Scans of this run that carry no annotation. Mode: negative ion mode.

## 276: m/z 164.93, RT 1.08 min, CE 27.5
164.95: 100.0 | 148.89: 1.5 | 137.98: 2.2 | 136.92: 72.9

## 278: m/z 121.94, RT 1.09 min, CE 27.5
121.95: 100.0 | 77.87: 11.4

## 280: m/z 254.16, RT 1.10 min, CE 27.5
236.08: 10.7 | 235.31: 3.2 | 211.11: 6.3 | 210.13: 30.1 | 192.08: 10.5 | 191.31: 2.3 | 181.10: 3.8 | 180.07: 100.0 | 165.01: 4.6 | 140.04: 6.8 | 130.90: 3.4 | 122.02: 6.1 | 121.04: 55.0 | 110.98: 3.3

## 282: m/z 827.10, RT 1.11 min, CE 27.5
766.88: 23.2 | 749.04: 29.0 | 707.30: 15.4 | 665.00: 100.0 | 605.00: 20.1 | 604.20: 2.2 | 587.08: 16.5 | 545.29: 13.7 | 503.05: 57.0 | 485.19: 2.4 | 442.47: 2.5 | 424.88: 4.2 | 383.18: 4.8 | 341.09: 20.7

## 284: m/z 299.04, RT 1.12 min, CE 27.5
168.00: 2.1 | 167.01: 100.0

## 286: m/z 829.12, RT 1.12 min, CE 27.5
767.99: 13.3 | 766.95: 15.9 | 750.06: 17.9 | 749.00: 20.3 | 708.30: 7.8 | 707.34: 8.5 | 666.05: 74.5 | 665.02: 100.0 | 606.06: 6.8 | 604.94: 7.8 | 586.99: 11.3 | 504.14: 30.8 | 503.01: 54.5 | 340.98: 12.8

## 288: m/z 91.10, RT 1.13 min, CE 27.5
90.92: 100.0 | 89.00: 4.5 | 70.90: 10.9 | 59.05: 6.9

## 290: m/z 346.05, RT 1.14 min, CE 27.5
210.93: 100.0

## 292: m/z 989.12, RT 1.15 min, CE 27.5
929.19: 6.1 | 928.56: 2.4 | 911.22: 11.1 | 869.35: 5.7 | 827.09: 100.0 | 766.81: 10.1 | 749.08: 17.2 | 707.30: 15.4 | 664.98: 37.4 | 604.98: 8.2 | 586.96: 8.6 | 545.19: 4.4 | 502.89: 7.6 | 323.11: 24.5

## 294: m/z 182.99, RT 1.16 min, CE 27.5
165.05: 100.0 | 138.96: 2.4

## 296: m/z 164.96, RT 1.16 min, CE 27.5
164.91: 100.0 | 149.00: 5.7 | 138.00: 6.3 | 137.03: 75.0 | 120.98: 3.4

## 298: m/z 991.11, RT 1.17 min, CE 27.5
930.01: 10.7 | 912.17: 32.0 | 911.50: 9.4 | 870.27: 13.6 | 828.07: 100.0 | 827.20: 39.1 | 750.09: 20.3 | 749.29: 12.2 | 666.02: 47.2 | 665.01: 31.3 | 606.04: 16.0 | 604.98: 10.5 | 486.18: 53.7 | 485.17: 50.8

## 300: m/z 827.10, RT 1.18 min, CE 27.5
808.99: 17.0 | 767.10: 6.8 | 749.16: 46.7 | 665.08: 100.0 | 647.25: 12.9 | 604.97: 32.9 | 587.01: 14.4 | 574.86: 6.3 | 545.16: 44.7 | 502.98: 56.8 | 485.16: 76.3 | 442.91: 8.5 | 383.08: 41.1 | 340.87: 14.2

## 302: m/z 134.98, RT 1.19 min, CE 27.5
134.90: 100.0 | 91.89: 3.5 | 91.03: 2.1

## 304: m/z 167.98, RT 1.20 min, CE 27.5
168.09: 2.4 | 149.13: 2.7 | 148.00: 72.9 | 124.05: 100.0

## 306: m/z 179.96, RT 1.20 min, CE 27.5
180.05: 15.1 | 163.96: 2.7 | 163.01: 100.0 | 136.04: 10.6 | 118.91: 10.7 | 92.91: 10.7

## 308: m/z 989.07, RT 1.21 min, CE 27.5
929.11: 6.0 | 911.02: 28.2 | 869.21: 7.3 | 827.01: 100.0 | 766.95: 9.0 | 749.03: 28.4 | 707.24: 8.8 | 664.92: 86.4 | 646.97: 3.0 | 605.00: 19.9 | 545.22: 5.5 | 502.99: 12.5 | 485.21: 46.5 | 383.25: 5.8

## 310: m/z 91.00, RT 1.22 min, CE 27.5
90.95: 100.0 | 88.99: 5.0 | 71.00: 10.3 | 59.02: 5.8

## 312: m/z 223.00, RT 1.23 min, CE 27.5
205.96: 100.0 | 205.09: 28.5

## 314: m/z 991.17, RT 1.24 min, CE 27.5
930.11: 19.2 | 912.05: 57.1 | 828.10: 100.0 | 827.19: 31.5 | 767.99: 14.3 | 750.08: 30.5 | 666.05: 90.6 | 664.99: 51.0 | 606.04: 18.1 | 605.02: 13.6 | 504.09: 11.8 | 503.02: 12.1 | 486.19: 25.7 | 485.14: 25.0

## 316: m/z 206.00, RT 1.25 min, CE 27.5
187.97: 60.4 | 177.07: 9.7 | 161.93: 100.0 | 143.97: 2.8 | 108.02: 5.5

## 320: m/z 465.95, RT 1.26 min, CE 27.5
223.09: 100.0 | 206.08: 21.5 | 205.09: 4.3 | 188.07: 4.2 | 162.10: 6.5

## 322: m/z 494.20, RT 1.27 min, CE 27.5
485.67: 15.8 | 485.06: 87.8 | 476.26: 34.1 | 463.96: 100.0 | 454.94: 51.2 | 434.31: 23.9 | 412.94: 68.5 | 407.51: 24.6 | 396.25: 46.3 | 383.00: 16.4 | 372.20: 23.9 | 339.18: 15.3 | 269.02: 16.7 | 160.93: 71.4

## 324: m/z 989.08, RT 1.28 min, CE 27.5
929.02: 14.1 | 910.98: 27.9 | 869.33: 8.4 | 827.01: 87.7 | 766.90: 12.3 | 748.97: 29.6 | 707.26: 8.2 | 665.14: 100.0 | 664.52: 14.7 | 647.10: 8.3 | 604.98: 27.5 | 545.24: 13.0 | 503.12: 19.3 | 485.19: 19.4

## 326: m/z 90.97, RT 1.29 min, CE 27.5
90.94: 100.0 | 89.00: 5.3 | 70.89: 9.4 | 59.04: 6.3

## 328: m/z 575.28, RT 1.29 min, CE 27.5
545.14: 97.4 | 537.08: 20.2 | 536.20: 100.0 | 532.22: 7.9 | 531.30: 16.7 | 530.20: 5.5 | 515.41: 57.9 | 511.30: 10.8 | 503.53: 5.2 | 494.08: 48.9 | 466.31: 15.9 | 434.13: 5.3 | 238.10: 8.1 | 185.12: 16.6

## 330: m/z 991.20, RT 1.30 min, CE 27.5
972.19: 15.9 | 912.13: 42.8 | 911.02: 13.0 | 828.06: 100.0 | 827.01: 52.6 | 768.09: 15.4 | 750.08: 32.2 | 749.18: 15.7 | 666.06: 81.4 | 665.04: 64.1 | 605.98: 25.9 | 604.95: 15.8 | 504.09: 14.4 | 502.87: 18.2

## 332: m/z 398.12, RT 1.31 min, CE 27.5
219.06: 12.4 | 217.97: 100.0 | 175.06: 4.1

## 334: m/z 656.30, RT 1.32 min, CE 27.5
638.38: 3.0 | 626.73: 7.4 | 626.09: 100.0 | 617.19: 91.1 | 612.13: 11.6 | 596.24: 67.9 | 586.66: 6.8 | 584.02: 3.8 | 575.20: 59.1 | 574.05: 4.2 | 547.19: 5.6 | 545.18: 23.2 | 515.26: 4.7 | 493.98: 4.3

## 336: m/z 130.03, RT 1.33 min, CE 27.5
130.18: 100.0

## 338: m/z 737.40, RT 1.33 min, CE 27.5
719.56: 2.9 | 707.76: 2.3 | 707.06: 72.1 | 698.20: 91.9 | 677.32: 58.1 | 665.02: 7.2 | 656.79: 8.7 | 656.07: 100.0 | 626.24: 8.5 | 617.15: 13.9 | 596.29: 12.2 | 575.17: 13.5 | 485.21: 3.0

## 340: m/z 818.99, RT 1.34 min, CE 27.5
788.84: 14.0 | 788.18: 38.9 | 779.82: 19.3 | 779.17: 62.3 | 758.37: 54.3 | 739.17: 3.0 | 737.24: 100.0 | 707.85: 6.6 | 707.18: 11.5 | 698.33: 20.0 | 677.91: 9.3 | 677.25: 12.8 | 656.98: 3.4 | 656.27: 16.8

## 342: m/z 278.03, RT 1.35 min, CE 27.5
259.97: 13.6 | 230.03: 48.7 | 218.00: 13.1 | 200.10: 3.9 | 187.98: 100.0 | 160.98: 9.4 | 158.09: 6.8 | 116.07: 13.9 | 101.02: 7.3

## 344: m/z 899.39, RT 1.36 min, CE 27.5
869.28: 34.5 | 860.32: 84.5 | 839.26: 49.7 | 827.10: 5.1 | 818.18: 100.0 | 788.19: 18.7 | 779.82: 4.2 | 779.17: 16.8 | 758.41: 23.5 | 737.29: 39.1 | 707.05: 5.4 | 698.15: 10.9 | 656.29: 2.4 | 647.18: 7.5

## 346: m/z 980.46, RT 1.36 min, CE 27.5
950.26: 24.6 | 941.36: 95.8 | 920.38: 80.0 | 899.94: 17.2 | 899.27: 100.0 | 869.18: 26.0 | 860.84: 10.5 | 860.18: 23.9 | 839.31: 26.6 | 818.28: 56.2 | 788.13: 8.0 | 779.28: 15.5 | 737.37: 8.1 | 728.63: 8.3

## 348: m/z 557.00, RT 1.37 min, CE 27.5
278.11: 100.0 | 277.43: 9.6 | 259.96: 2.3 | 230.14: 3.9 | 188.08: 13.4

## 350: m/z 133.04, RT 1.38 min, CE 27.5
133.20: 100.0 | 115.99: 0.1 | 115.09: 0.1 | 100.94: 0.1 | 87.10: 0.1 | 74.88: 0.1 | 74.07: 0.1

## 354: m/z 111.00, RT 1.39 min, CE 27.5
110.97: 100.0

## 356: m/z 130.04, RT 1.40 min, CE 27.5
130.10: 100.0

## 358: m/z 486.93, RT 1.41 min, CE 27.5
243.05: 100.0 | 200.06: 3.9

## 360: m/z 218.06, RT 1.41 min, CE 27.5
146.04: 7.7 | 87.93: 100.0

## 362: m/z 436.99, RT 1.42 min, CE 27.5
217.98: 100.0

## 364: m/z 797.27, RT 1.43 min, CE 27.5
778.03: 22.0 | 769.40: 75.7 | 754.34: 17.0 | 750.07: 40.2 | 718.11: 68.9 | 706.40: 100.0 | 698.77: 65.0 | 605.66: 23.2 | 577.58: 29.3 | 569.21: 19.8 | 545.25: 25.5 | 543.21: 52.4 | 489.91: 20.7 | 436.93: 26.5

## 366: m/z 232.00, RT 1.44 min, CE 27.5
152.94: 6.6 | 151.97: 100.0 | 80.85: 4.7 | 79.92: 3.4

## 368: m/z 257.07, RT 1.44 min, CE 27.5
125.01: 100.0

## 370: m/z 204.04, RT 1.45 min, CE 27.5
160.93: 8.1 | 159.97: 100.0

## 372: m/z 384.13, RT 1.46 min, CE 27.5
283.07: 4.2 | 255.09: 3.1 | 254.01: 15.9 | 249.11: 4.8 | 248.03: 72.6 | 187.91: 23.3 | 175.93: 18.7 | 135.95: 4.1 | 134.89: 100.0 | 128.96: 7.7

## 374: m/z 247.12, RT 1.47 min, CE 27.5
127.94: 52.9 | 117.96: 100.0

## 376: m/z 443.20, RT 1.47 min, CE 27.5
425.07: 24.3 | 402.18: 22.9 | 401.17: 100.0 | 400.26: 18.7 | 399.20: 59.9 | 383.14: 7.3 | 382.15: 8.6 | 381.21: 45.4 | 357.08: 28.9 | 355.22: 10.2 | 340.23: 7.5 | 339.16: 8.9 | 327.14: 13.5 | 326.12: 76.9

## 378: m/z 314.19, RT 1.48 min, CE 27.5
151.96: 100.0

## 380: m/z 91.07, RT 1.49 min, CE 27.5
90.93: 100.0 | 89.04: 3.5 | 70.99: 10.6 | 58.98: 6.7

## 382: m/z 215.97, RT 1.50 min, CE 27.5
216.09: 10.6 | 197.12: 2.1 | 136.96: 8.7 | 135.97: 100.0 | 95.85: 2.5 | 80.87: 12.2 | 79.88: 16.0

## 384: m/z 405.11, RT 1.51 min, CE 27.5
387.08: 52.4 | 386.26: 89.5 | 371.36: 36.8 | 362.15: 72.2 | 361.22: 68.5 | 360.23: 100.0 | 322.93: 39.6 | 315.20: 28.9 | 313.85: 45.0 | 307.16: 34.6 | 293.14: 39.8 | 224.94: 88.1 | 220.79: 44.3 | 183.06: 85.5

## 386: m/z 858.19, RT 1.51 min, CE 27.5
839.93: 49.2 | 814.24: 15.2 | 760.32: 13.5 | 745.22: 21.9 | 725.41: 13.7 | 641.77: 18.1 | 600.19: 14.2 | 599.22: 14.1 | 452.20: 100.0 | 451.42: 42.1 | 450.65: 21.4 | 434.04: 32.8 | 417.25: 30.9 | 381.37: 15.0

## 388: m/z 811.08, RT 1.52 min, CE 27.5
405.12: 100.0

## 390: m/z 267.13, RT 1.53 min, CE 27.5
135.09: 100.0

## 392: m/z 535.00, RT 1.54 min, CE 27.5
267.20: 100.0

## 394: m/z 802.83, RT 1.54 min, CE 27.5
535.07: 100.0 | 534.45: 11.4 | 267.09: 59.7

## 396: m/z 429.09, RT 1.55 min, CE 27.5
134.96: 100.0

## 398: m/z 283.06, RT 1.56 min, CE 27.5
151.96: 2.9 | 150.99: 100.0

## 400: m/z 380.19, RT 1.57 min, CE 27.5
363.21: 2.6 | 362.11: 19.5 | 309.18: 11.4 | 308.10: 100.0 | 290.08: 2.9 | 263.14: 4.2 | 200.20: 2.1 | 146.03: 2.8

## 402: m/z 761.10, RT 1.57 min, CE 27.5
380.23: 100.0 | 308.14: 2.1

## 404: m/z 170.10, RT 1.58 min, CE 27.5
141.88: 15.4 | 127.90: 100.0 | 126.08: 66.6 | 125.32: 7.8 | 108.03: 3.7 | 66.99: 15.4 | 57.87: 4.0

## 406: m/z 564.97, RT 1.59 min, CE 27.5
282.10: 100.0

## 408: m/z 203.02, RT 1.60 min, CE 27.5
203.04: 7.2 | 174.01: 4.6 | 172.89: 100.0 | 160.09: 3.5 | 124.03: 3.8 | 122.96: 54.4 | 121.03: 3.9 | 96.78: 5.1

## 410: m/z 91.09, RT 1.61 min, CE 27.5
90.91: 100.0 | 88.93: 4.6 | 70.92: 9.7 | 58.97: 6.8

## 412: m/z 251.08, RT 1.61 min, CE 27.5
233.04: 3.6 | 160.96: 3.9 | 136.06: 5.9 | 134.93: 100.0 | 120.97: 4.1

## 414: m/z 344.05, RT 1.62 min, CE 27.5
326.11: 7.0 | 303.18: 2.7 | 302.20: 18.5 | 300.04: 100.0 | 298.98: 2.8 | 285.02: 9.8 | 282.13: 18.7 | 257.98: 4.0 | 244.89: 2.0 | 233.97: 8.4 | 190.05: 31.5 | 151.09: 3.4

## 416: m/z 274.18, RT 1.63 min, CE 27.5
231.02: 2.3 | 230.08: 100.0 | 173.08: 12.6

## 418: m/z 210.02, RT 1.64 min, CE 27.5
192.02: 100.0

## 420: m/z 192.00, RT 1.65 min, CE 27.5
191.95: 91.3 | 173.92: 28.5 | 165.01: 5.5 | 150.05: 100.0 | 149.12: 6.9 | 133.03: 8.8 | 121.06: 10.5

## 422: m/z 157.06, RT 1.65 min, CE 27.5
157.04: 44.9 | 115.02: 100.0

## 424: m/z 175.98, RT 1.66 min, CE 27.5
175.90: 100.0 | 149.00: 0.8 | 148.05: 7.0 | 146.86: 1.9 | 132.00: 0.6

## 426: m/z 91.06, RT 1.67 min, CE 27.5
90.91: 100.0 | 88.94: 5.8 | 70.91: 9.6 | 59.02: 4.8

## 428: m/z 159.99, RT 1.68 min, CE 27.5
159.97: 100.0 | 114.95: 0.6

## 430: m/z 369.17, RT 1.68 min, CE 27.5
351.98: 100.0 | 309.14: 4.4 | 296.13: 11.0 | 279.09: 20.5 | 271.11: 20.5 | 261.07: 44.3 | 249.03: 19.3 | 243.04: 54.8 | 231.03: 4.5 | 211.02: 9.7 | 202.02: 56.0 | 199.04: 58.1 | 181.09: 18.9 | 169.04: 8.5

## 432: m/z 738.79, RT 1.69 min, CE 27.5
628.47: 4.3 | 369.11: 100.0 | 352.33: 2.5

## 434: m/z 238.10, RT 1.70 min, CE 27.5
194.15: 100.0

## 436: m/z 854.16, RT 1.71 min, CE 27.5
836.06: 11.3 | 726.13: 7.2 | 725.08: 100.0 | 581.14: 11.2 | 501.16: 48.9 | 372.17: 21.5 | 272.03: 10.6

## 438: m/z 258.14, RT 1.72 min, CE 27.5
241.16: 11.4 | 240.13: 100.0 | 239.46: 6.2 | 215.15: 7.6 | 214.03: 18.1 | 211.11: 5.0 | 201.14: 6.4 | 197.12: 3.6 | 196.13: 36.9 | 166.99: 7.5 | 138.92: 18.0 | 130.05: 3.7 | 124.89: 12.5 | 100.00: 17.8

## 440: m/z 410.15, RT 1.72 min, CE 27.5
393.16: 72.1 | 392.32: 27.3 | 375.08: 3.1 | 349.09: 4.7 | 290.08: 100.0 | 273.01: 8.4 | 229.14: 4.4

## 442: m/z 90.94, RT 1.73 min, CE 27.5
90.94: 100.0 | 88.95: 5.3 | 71.00: 8.7 | 59.00: 5.0

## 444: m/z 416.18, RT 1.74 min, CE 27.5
399.08: 8.4 | 375.24: 4.4 | 374.12: 24.3 | 373.08: 34.0 | 291.07: 3.0 | 290.09: 20.2 | 229.97: 28.7 | 222.97: 7.3 | 217.98: 6.3 | 205.95: 2.7 | 176.02: 6.6 | 157.84: 2.8 | 126.00: 4.6 | 124.93: 100.0

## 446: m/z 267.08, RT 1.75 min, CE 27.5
251.14: 10.3 | 250.08: 100.0 | 223.07: 14.1 | 222.07: 2.1 | 207.13: 5.5 | 205.95: 60.4 | 194.09: 7.0

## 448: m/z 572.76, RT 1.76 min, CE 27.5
554.77: 100.0 | 550.66: 23.1 | 542.31: 18.7 | 528.88: 34.2 | 485.34: 19.1 | 484.49: 24.5 | 482.20: 41.7 | 457.24: 24.7 | 437.33: 16.6 | 436.47: 17.7 | 315.25: 28.2 | 304.92: 39.9 | 279.20: 64.2 | 277.89: 18.9

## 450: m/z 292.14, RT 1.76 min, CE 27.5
274.08: 7.2 | 244.00: 41.3 | 232.11: 7.7 | 214.09: 3.2 | 202.08: 100.0 | 172.09: 4.7 | 161.01: 7.8 | 130.09: 12.3 | 101.07: 4.3

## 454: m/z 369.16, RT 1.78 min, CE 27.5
352.05: 100.0 | 309.09: 3.5 | 296.18: 5.7 | 279.19: 10.2 | 271.06: 10.2 | 261.08: 22.8 | 249.01: 12.7 | 243.00: 30.3 | 217.08: 2.3 | 211.11: 6.6 | 202.06: 34.4 | 198.99: 40.1 | 180.91: 9.8 | 169.10: 7.6

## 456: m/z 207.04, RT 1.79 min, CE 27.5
190.04: 100.0

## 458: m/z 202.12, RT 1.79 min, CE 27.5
129.94: 100.0

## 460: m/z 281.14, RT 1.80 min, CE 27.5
263.11: 6.4 | 249.06: 7.8 | 201.03: 2.8 | 191.01: 7.7 | 149.13: 2.8 | 135.91: 5.6 | 134.97: 100.0

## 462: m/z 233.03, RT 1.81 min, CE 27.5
154.03: 6.2 | 152.93: 100.0 | 96.94: 3.1 | 80.95: 3.4

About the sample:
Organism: Rattus norvegicus
Acquired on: Thermo Q Exactive Orbitrap
Run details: material: brain tissue; method: negative mode, reversed phase C18-PFP; chromatography: Reversed phase; ACE Excel 2 C18-PFP (100 x 2.1mm, 2um)
Data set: Cocaine administration and withdrawal
